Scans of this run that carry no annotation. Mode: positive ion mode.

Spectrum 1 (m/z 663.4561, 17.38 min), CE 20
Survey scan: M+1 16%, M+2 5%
1. 663.456 100
2. 265.949 10
3. 137.095 8
4. 455.334 8
5. 149.128 7
6. 133.094 7
7. 661.874 7
8. 262.949 6
9. 383.330 6
10. 370.354 4
11. 362.922 3
12. 619.437 3
13. 58.031 2
14. 184.070 2
15. 134.854 2
16. 222.753 2
17. 293.734 2
18. 369.981 2
19. 389.111 2
20. 420.977 2
21. 477.529 2
22. 528.698 2
23. 557.273 2
24. 607.101 2

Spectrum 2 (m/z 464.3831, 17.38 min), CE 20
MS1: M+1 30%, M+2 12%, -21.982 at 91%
1. 464.383 100
2. 387.081 6
3. 257.738 4
4. 179.982 4
5. 337.159 3
6. 46.063 2
7. 385.294 2
8. 398.913 1
9. 128.000 1
10. 162.145 1
11. 223.077 1
12. 258.844 1
13. 315.791 1
14. 328.405 1
15. 374.712 1
16. 388.956 1

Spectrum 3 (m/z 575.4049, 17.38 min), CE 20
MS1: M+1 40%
1. 575.405 100
2. 291.227 8
3. 455.297 7
4. 67.053 6
5. 510.182 4
6. 531.463 4
7. 464.377 4
8. 369.347 4
9. 86.953 1
10. 169.138 1
11. 242.866 1
12. 260.170 1
13. 287.937 1
14. 314.965 1
15. 440.107 1
16. 449.434 1
17. 525.252 1

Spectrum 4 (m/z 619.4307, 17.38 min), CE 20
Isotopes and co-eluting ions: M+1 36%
1. 619.432 100
2. 178.160 6
3. 506.016 6
4. 44.049 6
5. 529.359 5
6. 604.588 4
7. 119.083 4
8. 463.253 3
9. 438.233 3
10. 613.858 2
11. 100.905 2
12. 139.894 2
13. 140.924 2
14. 183.827 2
15. 306.746 2
16. 320.073 2
17. 333.805 2
18. 337.121 2
19. 400.868 2
20. 409.995 2
21. 457.904 2
22. 459.735 2
23. 601.360 2

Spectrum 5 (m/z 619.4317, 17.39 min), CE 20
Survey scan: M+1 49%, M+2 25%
1. 619.432 100
2. 210.118 8
3. 521.411 5
4. 600.879 5
5. 226.948 4
6. 490.273 4
7. 235.077 3
8. 133.100 3
9. 288.864 3
10. 339.279 3
11. 337.358 3
12. 564.561 2
13. 86.880 1
14. 171.048 1
15. 180.164 1
16. 185.917 1
17. 261.213 1
18. 446.380 1
19. 463.653 1
20. 484.700 1
21. 557.748 1
22. 567.920 1
23. 608.628 1

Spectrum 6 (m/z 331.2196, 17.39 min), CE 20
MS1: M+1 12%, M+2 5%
1. 331.219 100
2. 317.193 59
3. 108.852 16
4. 188.822 16
5. 324.130 16

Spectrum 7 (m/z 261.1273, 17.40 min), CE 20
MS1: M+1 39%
1. 261.130 100
2. 60.470 4
3. 40.112 3
4. 247.906 3

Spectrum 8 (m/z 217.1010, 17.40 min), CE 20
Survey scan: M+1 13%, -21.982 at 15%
1. 45.034 100
2. 49.516 12
3. 71.034 12
4. 105.904 12
5. 106.786 12
6. 170.557 12

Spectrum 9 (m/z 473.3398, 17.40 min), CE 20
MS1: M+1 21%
1. 473.339 100
2. 144.933 33
3. 61.028 7
4. 95.906 7
5. 157.859 7
6. 158.875 7
7. 164.890 7
8. 196.107 7
9. 208.887 7
10. 218.978 7
11. 238.009 7
12. 304.098 7
13. 437.838 7

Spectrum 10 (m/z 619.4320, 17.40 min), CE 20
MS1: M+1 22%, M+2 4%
1. 619.430 100
2. 53.038 8
3. 83.085 7
4. 148.923 6
5. 309.322 6
6. 353.314 5
7. 617.700 5
8. 604.590 4
9. 617.504 3
10. 264.265 3
11. 617.387 3
12. 259.089 3
13. 43.919 1
14. 49.995 1
15. 68.920 1
16. 102.049 1
17. 117.915 1
18. 123.049 1
19. 139.879 1
20. 139.950 1
21. 146.815 1
22. 270.942 1
23. 312.212 1
24. 326.335 1
25. 372.058 1
26. 416.302 1
27. 573.771 1
28. 594.960 1

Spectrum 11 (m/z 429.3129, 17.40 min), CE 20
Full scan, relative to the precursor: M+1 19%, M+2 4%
1. 429.312 100
2. 240.247 36
3. 325.305 28
4. 197.092 19
5. 158.961 16
6. 55.051 14
7. 65.090 7
8. 80.935 7
9. 135.871 7
10. 230.161 7
11. 266.983 7
12. 279.936 7
13. 334.655 7
14. 343.174 7
15. 369.863 7

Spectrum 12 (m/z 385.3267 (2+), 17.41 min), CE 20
1. 322.177 100
2. 67.053 94
3. 184.071 72
4. 175.109 70
5. 387.258 70
6. 236.233 68
7. 264.268 64
8. 175.094 60
9. 368.380 55
10. 265.271 43
11. 86.094 23
12. 152.351 19
13. 42.469 17
14. 53.166 17
15. 65.753 17
16. 68.800 17
17. 119.339 17
18. 134.063 17
19. 141.920 17
20. 176.520 17
21. 191.336 17
22. 224.247 17
23. 237.345 17
24. 270.808 17
25. 272.720 17
26. 353.990 17
27. 370.913 17
28. 377.413 17

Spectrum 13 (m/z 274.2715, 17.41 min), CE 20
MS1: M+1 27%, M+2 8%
1. 274.274 100
2. 70.068 44
3. 41.041 38
4. 42.036 33
5. 76.039 8
6. 203.256 8
7. 212.029 8

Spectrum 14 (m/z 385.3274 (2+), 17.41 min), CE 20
1. 264.266 100
2. 184.071 57
3. 81.069 46
4. 265.268 44
5. 98.990 39
6. 387.525 39
7. 43.053 38
8. 57.070 33
9. 44.049 30
10. 45.032 29
11. 185.072 28
12. 387.293 28
13. 156.061 27
14. 447.329 15
15. 41.649 7
16. 49.491 7
17. 82.064 7
18. 99.584 7
19. 112.847 7
20. 115.169 7
21. 131.538 7
22. 169.050 7
23. 181.313 7
24. 183.674 7
25. 262.890 7
26. 301.265 7
27. 410.275 7
28. 415.481 7

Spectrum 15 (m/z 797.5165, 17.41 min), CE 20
1. 184.071 100
2. 146.979 19
3. 797.515 13
4. 124.998 9
5. 780.541 9
6. 782.550 9
7. 783.563 8
8. 597.480 6
9. 185.076 5
10. 786.601 5
11. 784.570 5
12. 758.559 4
13. 575.499 4
14. 652.593 4
15. 625.515 4
16. 781.544 4
17. 785.584 4
18. 787.592 4
19. 57.070 4
20. 795.597 4
21. 162.954 3
22. 598.480 3
23. 239.231 3
24. 613.498 3
25. 465.230 3
26. 603.524 3
27. 795.529 3
28. 613.566 2

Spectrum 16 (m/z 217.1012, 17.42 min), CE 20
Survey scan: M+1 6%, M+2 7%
1. 217.103 100
2. 140.935 90
3. 68.069 29
4. 71.959 29
5. 87.056 29
6. 107.962 29

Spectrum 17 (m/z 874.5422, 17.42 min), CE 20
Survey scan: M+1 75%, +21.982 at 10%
1. 806.555 100
2. 146.980 65
3. 184.072 56
4. 874.549 56
5. 623.493 54
6. 808.572 53
7. 601.513 35
8. 624.497 32
9. 747.488 32
10. 86.097 25
11. 780.541 23
12. 749.488 23
13. 805.540 23
14. 241.194 21
15. 185.078 21
16. 626.576 19
17. 721.495 18
18. 807.567 18
19. 809.574 18
20. 789.383 17
21. 184.086 16
22. 726.548 16
23. 836.654 16
24. 441.348 15
25. 593.445 15
26. 626.514 14
27. 828.590 14
28. 690.568 14

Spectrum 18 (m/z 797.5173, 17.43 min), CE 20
1. 184.071 100
2. 146.980 16
3. 780.542 15
4. 185.074 14
5. 782.559 10
6. 781.542 9
7. 162.952 8
8. 124.998 7
9. 784.576 7
10. 797.516 6
11. 758.556 6
12. 783.552 5
13. 749.492 5
14. 785.573 5
15. 786.589 4
16. 624.493 4
17. 86.095 4
18. 795.594 4
19. 750.563 4
20. 466.234 4
21. 759.557 4
22. 788.592 3
23. 599.490 3
24. 625.518 3
25. 109.100 3
26. 577.511 3
27. 650.576 3
28. 597.474 3

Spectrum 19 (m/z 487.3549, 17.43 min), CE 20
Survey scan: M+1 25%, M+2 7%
1. 487.355 100
2. 266.280 7
3. 46.065 6
4. 209.114 6
5. 305.156 3
6. 359.207 3
7. 121.063 3
8. 216.874 1
9. 92.887 1
10. 199.065 1
11. 218.983 1
12. 307.865 1
13. 481.225 1

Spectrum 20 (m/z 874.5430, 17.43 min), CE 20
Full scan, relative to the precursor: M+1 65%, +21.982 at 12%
1. 184.072 100
2. 874.549 77
3. 807.565 65
4. 623.490 59
5. 759.559 48
6. 625.512 46
7. 806.559 42
8. 747.481 37
9. 86.096 33
10. 536.165 29
11. 601.514 29
12. 624.502 29
13. 855.332 27
14. 123.115 25
15. 808.557 24
16. 748.486 23
17. 749.511 23
18. 515.254 22
19. 626.510 21
20. 185.074 20
21. 761.579 19
22. 623.384 18
23. 760.568 18
24. 809.578 18
25. 872.903 18
26. 465.234 16
27. 693.514 16
28. 782.549 16

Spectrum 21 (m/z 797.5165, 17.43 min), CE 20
1. 184.071 100
2. 146.979 21
3. 781.545 17
4. 86.096 12
5. 185.073 12
6. 780.536 12
7. 782.555 9
8. 797.516 9
9. 786.584 9
10. 124.999 7
11. 783.545 7
12. 749.502 7
13. 785.576 6
14. 758.557 6
15. 760.573 5
16. 787.597 5
17. 795.601 4
18. 577.513 4
19. 784.576 4
20. 49.698 4
21. 163.013 4
22. 45.056 4
23. 599.492 4
24. 626.572 3
25. 162.953 3
26. 598.481 3
27. 635.521 3
28. 146.999 3

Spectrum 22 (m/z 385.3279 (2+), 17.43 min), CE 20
1. 184.071 100
2. 137.004 58
3. 45.033 52
4. 57.070 46
5. 86.096 46
6. 257.185 40
7. 387.309 40
8. 336.722 21
9. 125.001 16
10. 51.123 9
11. 52.435 9
12. 62.372 9
13. 78.106 9
14. 94.759 9
15. 109.980 9
16. 120.772 9
17. 128.944 9
18. 138.366 9
19. 147.486 9
20. 157.878 9
21. 165.274 9
22. 169.168 9
23. 180.839 9
24. 201.529 9
25. 206.495 9
26. 218.983 9
27. 277.506 9
28. 293.907 9

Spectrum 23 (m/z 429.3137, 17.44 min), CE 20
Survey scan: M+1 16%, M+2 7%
1. 429.314 100
2. 311.299 34
3. 242.008 30
4. 313.271 25
5. 325.328 24
6. 45.034 21
7. 337.161 20
8. 411.849 15
9. 149.858 6
10. 217.882 6
11. 311.965 6
12. 386.752 6
13. 409.251 6

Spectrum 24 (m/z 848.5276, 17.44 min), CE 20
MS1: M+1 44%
1. 597.477 100
2. 146.980 83
3. 848.523 82
4. 780.543 47
5. 184.070 39
6. 782.553 37
7. 721.472 32
8. 666.504 30
9. 789.488 28
10. 666.564 23
11. 575.490 23
12. 781.540 19
13. 665.502 18
14. 723.479 18
15. 667.514 18
16. 133.100 17
17. 599.496 15
18. 722.469 15
19. 846.534 15
20. 640.595 14
21. 846.620 14
22. 166.061 14
23. 124.997 13
24. 597.543 13
25. 259.028 13
26. 653.463 13
27. 790.492 13
28. 465.235 12

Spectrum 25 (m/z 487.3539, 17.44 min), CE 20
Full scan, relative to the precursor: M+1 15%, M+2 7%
1. 487.354 100
2. 250.250 7
3. 119.046 6
4. 424.396 5
5. 148.925 4
6. 305.154 3
7. 360.209 3
8. 442.397 2
9. 43.957 1
10. 45.940 1
11. 73.973 1
12. 159.002 1
13. 184.993 1
14. 226.092 1
15. 255.047 1
16. 269.785 1
17. 311.100 1
18. 374.904 1
19. 378.684 1
20. 386.984 1
21. 408.482 1
22. 434.277 1

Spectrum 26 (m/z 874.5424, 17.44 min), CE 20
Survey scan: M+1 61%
1. 874.542 100
2. 146.979 82
3. 625.503 67
4. 808.572 59
5. 806.553 52
6. 747.483 42
7. 807.565 41
8. 624.490 34
9. 872.571 34
10. 623.485 30
11. 602.520 26
12. 853.811 22
13. 750.561 21
14. 229.192 20
15. 83.083 19
16. 601.513 19
17. 780.535 19
18. 470.269 19
19. 515.361 17
20. 184.070 16
21. 628.512 16
22. 758.557 15
23. 749.503 15
24. 502.328 15
25. 805.618 15
26. 812.542 15
27. 147.006 14
28. 626.521 14

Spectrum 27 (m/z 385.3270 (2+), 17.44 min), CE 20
1. 184.068 100
2. 265.268 81
3. 387.226 73
4. 146.105 66
5. 53.038 56
6. 264.260 50
7. 236.235 47
8. 341.362 47
9. 387.172 47
10. 263.285 39
11. 55.053 33
12. 296.068 17
13. 40.367 13
14. 40.397 13
15. 41.291 13
16. 59.941 13
17. 82.252 13
18. 87.608 13
19. 109.503 13
20. 110.897 13
21. 127.758 13
22. 139.489 13
23. 161.869 13
24. 179.674 13
25. 179.826 13
26. 180.210 13
27. 181.938 13
28. 217.849 13

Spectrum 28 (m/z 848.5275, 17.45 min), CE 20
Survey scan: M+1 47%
1. 780.541 100
2. 146.980 86
3. 848.527 70
4. 575.493 40
5. 597.480 40
6. 184.069 38
7. 781.540 38
8. 598.479 34
9. 86.096 31
10. 599.488 29
11. 665.505 23
12. 721.471 20
13. 846.621 19
14. 667.521 18
15. 666.506 17
16. 576.502 16
17. 262.076 15
18. 664.548 15
19. 465.232 14
20. 783.557 14
21. 147.982 14
22. 845.277 13
23. 577.511 13
24. 638.528 11
25. 668.522 11
26. 723.484 11
27. 846.777 10
28. 245.224 10

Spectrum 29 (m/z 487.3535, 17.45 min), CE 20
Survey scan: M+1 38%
1. 487.354 100
2. 211.091 7
3. 133.083 7
4. 310.144 6
5. 147.078 5
6. 352.891 5
7. 46.074 4
8. 442.401 4
9. 136.047 1
10. 64.023 1
11. 82.995 1
12. 95.953 1
13. 327.699 1
14. 379.437 1
15. 450.274 1
16. 459.028 1

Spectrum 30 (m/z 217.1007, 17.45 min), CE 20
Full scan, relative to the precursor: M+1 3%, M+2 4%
1. 200.201 100
2. 45.812 17
3. 51.045 17
4. 67.673 17
5. 69.936 17
6. 98.146 17
7. 98.832 17
8. 109.506 17
9. 120.213 17
10. 123.408 17
11. 132.206 17
12. 181.652 17
13. 184.463 17

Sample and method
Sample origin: Homo sapiens
Mass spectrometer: Bruker TIMS tof MS
Extract: FASP filtrate
Material: urine
Sample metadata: sample source: Urine; chromatography: Reversed phase; Bruker Intensity Solo 1.8 C18-2 (2.1 × 100 mm 1.8 μm 90 Å)
Study: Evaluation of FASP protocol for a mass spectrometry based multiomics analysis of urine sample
